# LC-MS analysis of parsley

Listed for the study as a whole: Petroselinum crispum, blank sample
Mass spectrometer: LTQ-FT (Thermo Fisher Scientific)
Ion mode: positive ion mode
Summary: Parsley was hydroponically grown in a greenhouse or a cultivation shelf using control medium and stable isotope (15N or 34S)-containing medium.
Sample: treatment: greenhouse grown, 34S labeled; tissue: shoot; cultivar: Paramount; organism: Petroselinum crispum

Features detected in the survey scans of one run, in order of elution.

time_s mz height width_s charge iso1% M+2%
700 379.9659 1.1e5 7 - - -
700 341.0259 7.0e4 7 - - -
700 171.0160 3.3e4 7 - - -
701 475.1767 6.6e4 7 - - -
703 147.0758 1.1e5 7 - - -
703 356.0254 5.5e4 7 - - -
705 185.0321 9.5e4 14 - - -
705 526.1979 7.9e4 21 - - -
705 527.1478 6.5e4 20 - - -
705 368.0978 4.2e4 12 - - -
705 565.1035 3.5e4 16 - - -
705 665.2238 2.1e4 12 - - -
707 526.1905 1.2e5 12 - - -
707 581.5787 1.2e5 13 - - -
707 613.8920 9.4e4 6 - - -
707 736.6593 8.1e4 10 - - -
707 480.4362 7.7e4 14 - - -
707 185.0316 7.0e4 15 - - -
707 526.1825 6.5e4 11 - - -
707 442.0026 5.2e4 10 - - -
707 480.4309 4.9e4 15 - - -
707 409.2644 4.5e4 10 - - -
707 920.8235 4.1e4 8 - - -
707 381.0387 3.6e4 14 - - -
707 623.2374 3.5e4 13 - - -
707 294.1419 3.5e4 10 - - -
707 293.1489 3.0e4 18 - - -
707 409.2599 2.9e4 18 - - -
707 425.0051 2.8e4 10 - - -
707 578.2752 2.8e4 8 - - -
707 356.4531 2.5e4 19 - - -
707 334.8508 2.2e4 7 - - -
709 293.1410 5.8e4 20 - - -
709 604.2609 4.9e4 13 - - -
709 184.0727 4.2e4 10 - - -
711 526.2142 1.1e5 18 - - -
711 731.3516 7.0e4 13 - - -
711 526.2205 6.6e4 6 - - -
711 381.0551 4.6e4 18 - - -
711 442.0219 4.5e4 21 - - -
711 564.1448 4.3e4 14 - - -
711 480.4674 4.2e4 14 - - -
711 789.3147 3.8e4 20 - - -
711 920.8703 3.2e4 12 - - -
711 184.0733 2.8e4 18 - - -
711 902.4098 2.6e4 9 - - -
711 512.2485 2.5e4 14 - - -
713 683.3059 5.5e4 12 2 67 -
713 804.3851 4.4e4 13 - - -
713 829.3761 3.8e4 9 - - -
713 813.2952 3.5e4 14 - - -
713 531.2265 3.2e4 8 - - -
713 293.1495 2.7e4 14 - - -
713 334.8622 2.7e4 21 - - -
713 293.1370 2.6e4 16 - - -
713 294.1426 2.6e4 8 - - -
715 756.3395 7.0e4 14 2 86 -
715 1112.7103 3.2e4 26 - - -
718 650.0192 1.1e5 35 - - -
718 690.6418 8.3e4 29 - - -
718 1381.2254 8.0e4 33 - - -
718 736.6854 8.0e4 35 - - -
718 850.0121 5.1e4 31 - - -
718 409.2734 4.7e4 25 - - -
718 789.3001 4.3e4 29 - - -
718 381.0481 3.8e4 29 - - -
718 315.7261 3.1e4 24 - - -
718 425.0152 2.4e4 17 - - -
719 650.0085 1.1e5 33 - - -
719 613.8999 9.5e4 20 - - -
719 480.4447 8.9e4 20 - - -
719 690.6312 8.5e4 27 - - -
719 736.6744 7.6e4 31 - - -
719 552.5102 7.3e4 20 - - -
719 850.0020 5.5e4 22 - - -
719 409.2691 5.0e4 24 - - -
719 789.2902 4.7e4 23 - - -
719 502.2893 4.3e4 22 - - -
719 502.2822 4.2e4 22 - - -
719 381.0432 3.2e4 29 - - -
721 651.2442 1.2e5 12 1 36 -
721 148.0598 7.6e4 6 - - -
721 442.0082 5.7e4 14 - - -
721 462.1810 5.0e4 7 - - -
721 503.1715 4.1e4 20 - - -
721 1004.5463 4.0e4 33 - - -
721 920.8407 3.8e4 23 - - -
721 1227.7650 3.8e4 33 - - -
721 334.8566 2.9e4 27 - - -
721 356.4603 2.9e4 27 - - -
723 491.2076 8.8e4 10 - - -
723 480.4516 8.3e4 29 - - -
723 552.5189 7.4e4 40 - - -
723 442.0130 4.4e4 29 - - -
723 356.4645 3.1e4 34 - - -
725 295.1129 7.3e4 8 - - -
727 504.1552 7.0e4 10 - - -
727 543.1314 5.5e4 11 - - -
727 134.0808 3.3e4 8 - - -
729 383.0941 6.3e4 8 - - -
729 480.4591 4.1e4 10 - - -
729 666.2073 3.6e4 10 - - -
731 183.0855 6.2e4 7 - - -
731 328.1233 4.5e4 11 - - -
731 358.1336 3.4e4 9 - - -
731 219.0259 3.0e4 11 - - -
731 221.0404 2.3e4 9 - - -
732 613.9113 6.4e4 38 - - -
732 325.1124 3.4e4 11 - - -
734 302.1441 2.4e4 13 - - -
736 309.1289 3.9e4 13 - - -
736 520.1863 3.9e4 13 - - -
738 649.9971 6.4e4 28 - - -
740 200.1125 6.3e4 18 - - -
740 362.1650 4.7e4 9 - - -
740 526.2159 3.0e4 31 - - -
740 411.0893 2.3e4 13 - - -
740 363.1492 2.2e4 22 - - -
742 649.9883 6.1e4 33 - - -
742 242.1232 6.1e4 20 - - -
742 413.1049 3.1e4 14 - - -
744 526.1856 6.7e4 16 - - -
744 736.6520 5.1e4 26 - - -
744 690.6138 5.0e4 13 - - -
744 613.8815 4.9e4 22 - - -
744 1381.1847 4.8e4 31 - - -
744 480.4320 4.7e4 16 - - -
744 552.4944 4.0e4 19 - - -
744 849.9805 3.6e4 29 - - -
744 441.9979 3.2e4 18 - - -
744 281.0628 2.6e4 20 - - -
744 502.2682 2.4e4 35 - - -
744 755.2203 2.3e4 8 - - -
746 581.5696 7.4e4 12 - - -
746 526.1936 6.1e4 18 - - -
746 581.5589 2.8e4 10 - - -
746 266.1232 2.5e4 22 - - -
746 757.2349 2.5e4 12 - - -
746 654.2435 2.1e4 10 - - -
748 581.5782 6.8e4 30 - - -
748 706.2966 6.1e4 14 - - -
748 545.1473 4.4e4 16 - - -
748 1104.9648 4.0e4 31 - - -
748 1004.5225 2.7e4 14 - - -
750 725.2102 1.2e5 18 1 25 -
750 581.5882 8.2e4 8 - - -
750 650.0080 7.3e4 18 - - -
750 526.2008 7.2e4 8 - - -
750 613.8983 6.4e4 16 - - -
750 480.4462 5.4e4 20 - - -
750 552.5115 4.9e4 18 - - -
750 704.2809 4.4e4 22 - - -
750 850.0036 3.7e4 60 - - -
750 442.0111 3.5e4 10 - - -
750 409.2690 3.4e4 10 - - -
750 204.0858 3.1e4 26 - - -
750 356.4594 2.5e4 10 - - -
750 524.2179 2.4e4 14 - - -
752 219.0262 4.2e4 14 - - -
752 386.1652 2.7e4 18 - - -
754 866.3337 1.1e5 18 1 32 -
754 705.1844 5.1e4 14 - - -
754 690.6330 4.9e4 44 - - -
754 204.0866 4.6e4 22 - - -
754 684.2547 3.3e4 12 1 28 -
754 310.1130 2.5e4 12 - - -
754 441.0999 2.2e4 17 - - -
756 505.1759 1.2e5 14 1 21 -
756 1026.3706 1.0e5 12 1 38 -
756 343.1231 7.7e4 18 - - -
756 219.0265 7.6e4 12 - - -
756 723.1947 6.0e4 20 - - -
756 487.1655 5.8e4 14 - - -
756 581.5903 4.9e4 8 - - -
756 384.0981 4.5e4 17 - - -
756 249.0371 3.2e4 12 - - -
756 685.2191 3.0e4 10 1 25 -
756 1227.7619 2.2e4 23 - - -
756 277.0318 2.2e4 11 - - -
758 669.2443 8.7e4 18 1 34 -
758 864.3181 7.9e4 16 1 33 -
758 702.2655 3.8e4 18 - - -
758 526.1759 3.0e4 16 - - -
758 849.3063 2.3e4 18 - - -
760 681.2299 8.4e4 15 - - -
760 581.5698 4.5e4 9 - - -
760 521.1933 3.8e4 21 1 54 -
760 651.2446 2.9e4 17 1 21 -
760 552.4883 2.5e4 13 - - -
760 477.1807 2.2e4 17 - - -
762 659.2598 9.8e4 13 1 29 -
762 857.2525 6.7e4 13 1 27 -
762 650.0062 4.7e4 56 - - -
762 613.9032 4.1e4 27 - - -
762 639.2337 3.5e4 9 - - -
762 836.3237 2.2e4 13 - - -
764 315.1284 7.6e4 17 - - -
764 462.1813 2.8e4 15 - - -
764 690.6212 2.6e4 11 - - -
764 736.6612 2.6e4 11 - - -
764 674.2704 2.5e4 15 - - -
764 491.1827 2.3e4 13 - - -
764 153.0752 2.2e4 13 - - -
765 332.1548 7.1e4 15 - - -
765 629.2493 4.5e4 11 1 26 -
765 695.1997 3.7e4 21 1 44 -
765 697.2154 3.3e4 13 - - -
765 221.0421 2.9e4 11 - - -
767 409.2731 2.1e4 59 - - -
769 505.2234 3.9e4 10 - - -
769 1189.4319 3.4e4 11 1 38 -
769 475.2128 3.4e4 10 - - -
769 650.0217 3.2e4 11 - - -
769 225.0967 2.6e4 29 - - -
771 665.2607 3.8e4 11 1 29 -
771 242.1234 2.2e4 15 - - -
773 351.0684 1.1e5 9 1 9 -
773 330.1392 6.7e4 11 - - -
773 473.1971 4.1e4 13 - - -
773 323.0736 4.1e4 13 - - -
773 581.5874 3.8e4 8 - - -
773 613.8961 3.1e4 9 - - -
773 480.4442 2.9e4 9 - - -
775 693.1841 6.6e4 7 1 26 -
775 665.1892 2.8e4 11 1 24 -
777 503.2079 1.1e5 9 1 19 -
777 519.1777 4.2e4 11 - - -
777 581.6174 4.0e4 9 - - -
777 672.2551 3.8e4 9 - - -
777 650.0366 3.4e4 15 - - -
777 613.9301 2.9e4 7 - - -
777 690.6634 2.5e4 15 - - -
777 736.7048 2.3e4 19 - - -
777 446.1864 2.3e4 17 - - -
779 618.2346 1.0e5 9 1 22 -
779 1066.3145 4.5e4 8 - - -
779 295.1022 3.5e4 13 - - -
779 526.2214 3.5e4 25 - - -
779 480.4637 2.6e4 19 - - -
779 783.2161 2.5e4 7 - - -
779 388.1797 2.5e4 9 - - -
779 476.1968 2.4e4 9 - - -
781 276.1189 1.2e5 15 1 11 -
781 650.0196 4.6e4 19 - - -
781 613.9119 3.9e4 19 - - -
781 736.6898 3.4e4 25 - - -
781 581.6119 2.7e4 19 - - -
781 613.9215 2.5e4 29 - - -
781 344.1259 2.4e4 13 1 33 -
782 705.1850 9.7e4 23 - - -
782 581.6034 5.3e4 15 - - -
782 526.2132 4.6e4 15 - - -
782 1105.0163 3.2e4 17 - - -
782 850.0199 2.6e4 15 - - -
784 526.1992 4.2e4 19 - - -
784 361.1339 4.0e4 21 1 17 -
784 1369.4715 3.0e4 21 1 55 -
786 525.1216 9.5e4 19 1 28 -
786 847.2927 4.4e4 23 1 36 -
786 325.1071 4.1e4 10 - - -
786 1381.2449 3.5e4 14 - - -
786 1189.4060 2.6e4 14 1 60 -
786 649.2006 2.5e4 15 - - -
786 1117.3890 2.3e4 23 2 100 -
788 289.0917 9.7e4 19 1 16 -
788 581.5954 5.6e4 27 - - -
788 480.4554 3.7e4 17 - - -
790 811.2710 5.1e4 15 - - -
790 523.1868 4.5e4 27 - - -
790 613.9024 3.5e4 16 - - -
790 706.1885 3.0e4 25 - - -
790 650.0281 2.9e4 10 - - -
790 384.1498 2.6e4 23 - - -
790 829.2818 2.4e4 19 - - -
790 416.1759 2.1e4 25 - - -
792 504.1923 9.6e4 19 1 26 -
792 666.2451 5.3e4 17 1 24 -
792 523.2061 4.4e4 39 - - -
792 687.1740 4.3e4 19 - - -
792 325.1073 4.2e4 10 - - -
792 846.3088 2.8e4 21 - - -
792 381.0718 2.2e4 23 - - -
794 1027.3555 4.5e4 23 1 51 -
794 526.1909 4.4e4 10 - - -
794 686.2427 4.2e4 25 - - -
794 867.2374 3.6e4 23 1 33 -
794 736.6615 3.2e4 16 - - -
794 480.4356 3.0e4 27 - - -
794 307.1023 2.8e4 10 - - -
794 849.9883 2.2e4 12 - - -
794 442.0015 2.1e4 22 - - -
796 684.2555 9.2e4 23 1 24 -
796 1381.2047 3.5e4 23 - - -
796 1206.4337 3.2e4 21 - - -
798 489.1925 6.6e4 31 1 17 -
798 581.5782 4.4e4 14 - - -
798 613.8886 3.6e4 18 - - -
798 690.6205 3.3e4 12 - - -
798 1026.3715 3.1e4 35 - - -
798 1047.3013 3.0e4 35 - - -
798 552.4993 2.9e4 22 - - -
800 1386.4978 3.7e4 20 1 70 28
800 1407.4270 2.9e4 18 1 59 28
802 1065.3104 8.6e4 17 - - -
802 183.0860 8.1e4 45 1 10 -
802 712.1992 3.0e4 12 - - -
802 610.2183 2.6e4 10 - - -
802 883.2558 2.3e4 10 2 76 -
802 204.0866 2.3e4 12 - - -
804 738.1504 3.8e4 18 1 23 -
804 783.2151 2.6e4 16 - - -
808 864.3185 5.8e4 23 1 39 -
808 1227.3644 3.1e4 18 1 42 -
812 526.2176 2.1e4 15 - - -
812 231.0256 2.1e4 13 - - -
815 234.0971 6.3e4 9 - - -
815 630.1082 5.5e4 15 1 22 -
815 210.0972 3.1e4 11 - - -
817 231.0265 4.3e4 15 - - -
817 736.6842 3.0e4 28 - - -
819 607.1710 4.0e4 15 - - -
819 225.0602 3.0e4 15 - - -
819 588.0975 3.0e4 23 - - -
819 645.1264 2.8e4 11 - - -
821 725.2335 3.4e4 11 - - -
821 644.0872 2.3e4 13 1 26 -
821 255.0973 2.2e4 13 - - -
823 183.0863 7.2e4 22 - - -
823 613.8882 3.3e4 9 - - -
823 167.0911 2.2e4 9 - - -
825 325.1126 4.0e4 16 - - -
825 207.0485 2.6e4 13 - - -
825 204.0866 2.2e4 12 - - -
825 849.9970 2.2e4 16 - - -
827 487.0691 6.7e4 12 - - -
827 207.0497 5.6e4 16 - - -
829 225.0604 4.5e4 14 - - -
829 650.0216 2.6e4 11 - - -
830 581.5851 5.6e4 18 - - -
830 526.1969 5.6e4 18 - - -
830 270.1182 3.9e4 28 - - -
830 480.4412 3.8e4 18 - - -
830 249.0364 3.5e4 5 - - -
830 492.1917 3.0e4 21 - - -
832 442.0070 2.7e4 18 - - -
832 409.2669 2.3e4 18 - - -
832 381.0422 2.1e4 18 - - -
834 473.0898 3.0e4 7 - - -
834 206.1020 2.3e4 7 - - -
834 256.0781 2.1e4 7 - - -
835 864.3176 6.7e4 9 1 42 -
835 459.1105 6.2e4 7 - - -
835 367.0996 4.0e4 9 - - -
835 885.2470 3.4e4 7 - - -
835 355.1232 2.9e4 11 - - -
835 372.1498 2.5e4 9 - - -
835 1027.3768 2.2e4 7 - - -
837 641.2494 1.1e5 7 - - -
837 622.2183 9.3e4 7 - - -
837 329.1439 6.6e4 7 - - -
837 685.2391 5.6e4 6 - - -
837 552.5148 3.8e4 11 - - -
837 368.1546 3.1e4 9 - - -
837 438.1808 2.9e4 7 - - -
837 685.1478 2.2e4 6 - - -
837 658.2751 2.2e4 11 - - -
839 650.0114 1.0e5 19 - - -
839 581.5918 1.0e5 10 - - -
839 613.9010 7.8e4 10 - - -
839 690.6363 7.5e4 28 - - -
839 645.1634 7.1e4 13 - - -
839 662.2135 5.5e4 8 - - -
839 242.1232 5.0e4 10 - - -
839 409.2709 4.6e4 17 - - -
839 442.0122 4.5e4 22 - - -
839 502.2828 3.7e4 22 - - -
839 356.4626 3.0e4 19 - - -
839 334.8594 2.3e4 24 - - -
841 621.1867 1.0e5 9 1 23 -
841 340.1600 9.8e4 4 - - -
841 354.1390 9.4e4 6 - - -
841 348.0700 9.1e4 9 - - -
841 637.2183 8.6e4 8 - - -
841 638.2132 7.8e4 15 1 22 -
841 622.2550 7.7e4 6 - - -
841 567.2488 7.6e4 6 - - -
841 356.1183 6.3e4 17 - - -
841 814.2531 4.2e4 9 - - -
841 358.1703 4.0e4 6 - - -
841 431.1751 3.5e4 9 - - -
841 475.1645 3.1e4 6 - - -
841 654.2439 2.7e4 11 - - -
841 1112.5210 2.5e4 19 - - -
841 196.1177 2.2e4 8 - - -
842 581.6025 1.2e5 6 - - -
842 342.1757 1.1e5 8 - - -
842 738.2660 1.1e5 8 1 32 31
842 650.0245 1.0e5 6 - - -
842 526.2159 8.6e4 8 - - -
842 294.1181 8.1e4 6 - - -
